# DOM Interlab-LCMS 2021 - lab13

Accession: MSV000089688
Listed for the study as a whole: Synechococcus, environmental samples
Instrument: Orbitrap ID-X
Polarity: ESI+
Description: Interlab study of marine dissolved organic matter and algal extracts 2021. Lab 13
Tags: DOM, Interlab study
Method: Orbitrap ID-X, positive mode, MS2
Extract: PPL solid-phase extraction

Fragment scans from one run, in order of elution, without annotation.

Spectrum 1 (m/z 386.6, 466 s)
231.3; 403
245.4; 423
263.4; 342
273.4; 375
277.4; 466
291.4; 675
305.4; 350
309.4; 400
319.4; 558
323.5; 509
333.5; 352
337.5; 688
351.5; 999
351.5; 452
369.5; 677
386.6; 325
386.7; 316

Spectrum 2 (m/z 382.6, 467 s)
115.2; 659
245.4; 312
259.4; 328
273.4; 327
287.4; 507
291.4; 290
301.4; 305
305.4; 500
315.4; 344
319.5; 562
322.5; 334
333.5; 436
347.5; 848
347.5; 293
365.5; 999
382.6; 417
382.7; 241

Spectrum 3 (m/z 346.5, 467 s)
107.2; 321
121.2; 175
135.2; 131
149.2; 791
153.2; 283
167.2; 860
181.3; 400
205.3; 263
219.3; 202
247.3; 607
265.4; 223
279.4; 999
297.4; 182
311.5; 240
346.5; 292
346.6; 181
346.6; 359

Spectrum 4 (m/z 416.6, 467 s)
261.4; 165
289.4; 153
303.4; 169
307.4; 127
321.5; 289
335.5; 126
339.5; 198
349.5; 302
353.5; 137
363.5; 130
367.5; 326
380.5; 246
381.5; 373
381.6; 135
399.6; 178
416.6; 999
416.7; 123
416.7; 283

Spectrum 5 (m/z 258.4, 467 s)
111.2; 447
113.2; 999
121.2; 79
177.3; 122
195.3; 113
205.3; 96
223.4; 403
241.4; 249
258.4; 50

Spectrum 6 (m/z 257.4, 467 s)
101.2; 290
109.2; 258
111.2; 400
113.2; 662
119.2; 254
123.2; 104
137.2; 488
137.2; 338
161.3; 391
165.2; 396
165.3; 404
179.3; 539
189.3; 232
193.2; 122
197.3; 271
207.3; 999
223.4; 266
225.3; 240

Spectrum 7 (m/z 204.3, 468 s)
93.2; 18
96.9; 16
109.2; 22
112.1; 18
113.0; 17
126.2; 24
137.2; 73
138.2; 43
139.9; 16
160.2; 36
161.2; 350
163.2; 74
163.3; 26
173.5; 64
173.5; 151
176.3; 202
189.3; 107
190.8; 19
200.0; 17
204.3; 999
204.3; 86
204.4; 62

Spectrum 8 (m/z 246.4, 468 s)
55.1; 306
73.1; 80
85.1; 59
91.1; 126
93.2; 136
97.2; 880
101.1; 999
107.2; 192
109.2; 121
115.2; 354
119.2; 323
133.2; 346
137.2; 338
151.3; 835
161.3; 296
169.3; 219
179.3; 746
193.3; 234
197.3; 485
205.3; 127
229.4; 208

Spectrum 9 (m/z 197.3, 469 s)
55.1; 560
69.1; 68
73.1; 111
79.1; 223
81.2; 272
85.1; 87
91.1; 392
93.2; 452
95.2; 264
101.1; 357
107.2; 228
109.2; 219
114.1; 49
119.2; 874
123.2; 260
133.2; 371
137.2; 999
151.3; 401
152.3; 277
165.3; 362
179.3; 382
197.3; 363

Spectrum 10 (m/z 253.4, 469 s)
55.1; 119
85.1; 217
105.2; 380
109.2; 303
111.2; 435
119.2; 325
123.2; 215
147.3; 303
151.2; 346
153.2; 504
171.3; 472
175.3; 388
189.3; 588
193.3; 354
207.3; 999
217.3; 695
235.4; 940
253.4; 321
253.4; 435

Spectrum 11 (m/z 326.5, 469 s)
101.2; 335
178.2; 215
189.3; 205
198.3; 250
217.3; 254
231.3; 244
234.4; 499
249.4; 260
263.4; 227
277.4; 227
290.5; 579
291.4; 240
309.4; 369
309.5; 234
326.5; 999
326.5; 212

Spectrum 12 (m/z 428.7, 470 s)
252.4; 63
288.4; 23
315.4; 22
319.4; 34
333.5; 46
348.6; 22
351.5; 33
361.5; 39
361.5; 29
365.5; 41
375.6; 31
379.5; 54
392.7; 135
393.5; 71
393.6; 55
393.7; 20
411.6; 60
411.6; 28
428.7; 999

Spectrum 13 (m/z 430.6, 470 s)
303.4; 103
317.5; 142
335.4; 133
335.5; 196
345.5; 104
349.5; 101
353.5; 102
363.5; 234
367.5; 120
377.5; 119
381.5; 132
381.5; 229
392.7; 136
395.5; 131
395.6; 349
413.6; 140
413.6; 171
430.7; 999
430.7; 96

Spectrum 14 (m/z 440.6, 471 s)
285.4; 306
327.4; 261
331.4; 271
345.5; 481
359.5; 308
363.5; 426
373.5; 420
377.5; 355
387.5; 251
387.6; 300
391.5; 619
405.6; 943
405.6; 566
423.6; 999
423.6; 488
440.6; 478
440.7; 176
440.7; 163

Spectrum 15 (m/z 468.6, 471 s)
355.5; 361
373.5; 302
373.5; 464
387.6; 347
391.5; 350
391.6; 319
401.5; 295
401.6; 390
405.6; 291
415.6; 536
419.5; 516
419.6; 538
433.6; 580
433.6; 999
433.7; 202
451.6; 677
451.6; 721
468.7; 358
468.7; 342

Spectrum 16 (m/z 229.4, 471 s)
81.2; 118
91.1; 77
97.2; 65
105.2; 145
111.2; 74
119.2; 148
121.2; 66
123.2; 64
133.2; 87
147.3; 607
149.2; 98
165.3; 409
175.3; 120
193.3; 999
211.3; 239
229.4; 191

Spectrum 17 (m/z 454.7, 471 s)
313.5; 270
341.5; 371
345.5; 290
359.5; 524
373.5; 366
377.5; 373
387.5; 572
391.6; 381
401.6; 401
405.5; 278
405.6; 607
419.5; 313
419.6; 953
419.6; 386
437.6; 269
437.6; 999
454.7; 399

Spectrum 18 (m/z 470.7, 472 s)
345.5; 339
359.5; 328
363.5; 284
377.5; 336
377.5; 479
391.5; 312
391.6; 318
405.6; 614
409.6; 292
419.6; 482
423.5; 325
423.6; 629
437.6; 340
437.6; 999
437.6; 342
455.6; 506

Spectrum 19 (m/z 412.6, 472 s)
79.0; 104
79.1; 94
155.1; 91
181.2; 140
189.1; 149
191.1; 999
205.1; 86
275.4; 169
289.4; 161
299.4; 187
303.4; 211
317.5; 314
331.5; 233
335.3; 742
335.5; 261
345.5; 244
349.5; 246
359.5; 180
363.5; 172
363.5; 384
377.5; 627
395.5; 215
395.6; 638
412.6; 194
412.7; 703

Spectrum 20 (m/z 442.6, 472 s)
289.4; 351
303.4; 328
317.4; 323
349.5; 635
363.5; 356
367.5; 433
377.5; 653
377.5; 470
381.5; 387
391.6; 436
395.5; 860
395.6; 372
409.6; 999
409.6; 723
427.6; 763
427.6; 362

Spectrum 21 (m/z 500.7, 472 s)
173.5; 352
201.3; 999
373.5; 380
387.5; 374
387.6; 312
405.6; 611
415.6; 273
419.6; 360
433.6; 576
433.6; 355
437.6; 291
447.6; 316
447.6; 438
451.6; 452
465.6; 715
465.7; 663
466.6; 272
466.7; 160
483.7; 339
483.7; 207
484.7; 188
500.7; 143
500.8; 302

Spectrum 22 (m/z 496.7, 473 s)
371.5; 289
385.5; 382
403.5; 426
403.6; 364
413.6; 290
417.6; 289
421.6; 309
421.6; 270
431.6; 402
431.6; 481
435.6; 319
445.6; 519
445.7; 244
449.6; 434
449.6; 545
463.6; 721
463.7; 999
463.7; 298
464.7; 354
481.6; 379
481.7; 525
482.7; 246

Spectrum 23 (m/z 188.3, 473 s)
128.2; 85
146.2; 999
174.2; 250
188.3; 266

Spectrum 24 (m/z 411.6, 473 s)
79.0; 154
153.1; 147
181.2; 160
189.1; 999
257.4; 211
299.4; 259
301.4; 215
317.5; 445
333.3; 610
333.5; 243
335.5; 249
345.5; 284
349.5; 322
359.5; 271
363.5; 472
377.5; 761
379.5; 220
394.5; 218
395.5; 221
395.6; 827
411.4; 210
411.6; 284

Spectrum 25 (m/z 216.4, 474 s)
55.1; 121
69.1; 258
81.2; 127
93.2; 186
95.2; 120
97.2; 138
121.2; 498
124.2; 119
137.2; 117
138.2; 415
138.3; 152
139.2; 407
156.3; 119
166.3; 468
166.3; 129
184.3; 999

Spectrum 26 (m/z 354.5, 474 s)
217.3; 305
231.3; 309
231.4; 296
259.4; 323
273.4; 317
277.4; 342
277.4; 356
291.4; 365
291.4; 398
305.4; 334
319.5; 774
322.4; 351
337.5; 438
337.5; 999
354.5; 306
354.6; 316

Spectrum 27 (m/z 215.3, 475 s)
69.1; 49
69.1; 248
81.2; 178
93.2; 250
95.2; 171
96.2; 169
97.2; 174
110.2; 160
120.2; 196
121.2; 478
124.2; 255
137.2; 248
138.2; 945
139.2; 407
166.3; 999
184.3; 998
198.3; 264

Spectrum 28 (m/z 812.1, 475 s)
98.9; 42
109.1; 43
112.3; 54
125.8; 59
132.3; 53
136.3; 56
149.2; 71
173.5; 999
178.8; 62
186.2; 61
197.3; 71
215.3; 80
219.5; 61
241.1; 74
267.4; 79
279.4; 80
304.1; 80
321.5; 87
370.8; 85
510.8; 83
741.5; 78
782.9; 84
812.2; 129

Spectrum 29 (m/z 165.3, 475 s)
67.1; 185
81.2; 73
91.1; 47
95.2; 65
109.2; 118
119.2; 70
137.2; 999
165.3; 249

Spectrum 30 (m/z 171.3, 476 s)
55.1; 80
55.1; 525
67.1; 115
69.1; 112
72.1; 520
83.1; 135
83.2; 772
89.2; 459
91.1; 108
93.2; 549
95.2; 270
97.2; 317
111.2; 174
111.2; 999
139.2; 340
171.3; 100
171.3; 717

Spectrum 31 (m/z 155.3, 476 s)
55.1; 597
55.1; 460
67.1; 895
71.1; 285
73.0; 95
79.1; 180
81.1; 47
81.2; 242
83.1; 160
85.1; 67
91.0; 64
93.2; 184
95.1; 409
95.2; 654
97.2; 272
109.2; 393
113.2; 345
114.1; 118
114.2; 999
127.2; 139
137.2; 343
146.9; 42
155.3; 500

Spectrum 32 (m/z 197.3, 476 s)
67.1; 65
91.1; 46
93.2; 57
95.2; 73
99.1; 46
105.2; 56
109.2; 73
119.2; 129
123.2; 999
137.2; 726
147.2; 55
165.3; 614
179.3; 61
197.3; 214

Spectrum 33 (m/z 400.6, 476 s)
231.3; 152
245.4; 330
273.4; 350
287.4; 441
291.4; 399
305.4; 624
323.5; 348
333.5; 572
337.5; 429
347.5; 401
351.5; 337
351.5; 696
365.5; 305
365.5; 999
383.5; 505
383.5; 676
400.6; 517
400.7; 201

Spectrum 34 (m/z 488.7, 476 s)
315.4; 383
361.5; 567
375.5; 487
379.5; 448
393.5; 647
403.5; 453
407.5; 417
407.6; 384
411.6; 383
421.6; 797
421.6; 662
435.6; 391
439.6; 739
439.6; 397
453.6; 999
453.7; 688
454.6; 455
471.7; 485
488.7; 304
488.7; 218
488.7; 346
488.8; 777

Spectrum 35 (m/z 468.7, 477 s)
219.2; 132
341.5; 272
355.5; 295
373.5; 313
373.5; 426
387.5; 287
387.6; 384
391.5; 311
391.6; 354
401.6; 480
415.6; 515
419.5; 403
419.6; 487
433.6; 443
433.6; 999
433.7; 228
451.6; 452
451.6; 693
451.7; 156
468.7; 326
468.7; 445

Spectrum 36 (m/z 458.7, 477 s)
155.2; 603
173.5; 418
287.4; 378
319.4; 346
333.5; 472
347.5; 484
361.5; 345
365.5; 498
375.5; 465
393.5; 860
406.7; 794
407.6; 452
411.5; 358
411.6; 604
424.7; 436
425.6; 346
425.6; 999
443.6; 398

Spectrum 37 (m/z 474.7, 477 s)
347.5; 482
361.5; 462
365.5; 484
379.5; 756
379.6; 436
389.5; 522
393.5; 432
393.5; 533
397.5; 476
407.5; 903
407.6; 750
421.6; 627
425.6; 846
425.6; 601
439.6; 919
439.6; 907
456.8; 251
474.7; 239
474.7; 229
474.8; 420
474.8; 999

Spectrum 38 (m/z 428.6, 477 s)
273.4; 313
287.4; 291
301.4; 300
315.4; 413
319.4; 384
333.5; 630
347.5; 333
351.5; 488
361.5; 582
365.5; 480
375.5; 289
379.5; 870
393.5; 999
393.6; 519
411.6; 822
411.6; 287
428.7; 275

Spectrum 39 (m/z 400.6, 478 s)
163.2; 504
247.3; 499
275.4; 476
279.4; 447
289.4; 452
293.4; 618
307.4; 730
321.4; 445
325.5; 716
335.4; 779
335.5; 525
339.5; 507
353.5; 999
367.5; 825
367.5; 685
385.5; 706

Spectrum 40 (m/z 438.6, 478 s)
329.5; 256
343.5; 441
357.5; 332
361.5; 323
361.5; 404
371.5; 315
375.6; 445
385.5; 311
389.5; 358
389.5; 449
403.5; 351
403.6; 901
421.6; 568
421.6; 999
438.6; 505
438.6; 479
438.7; 133
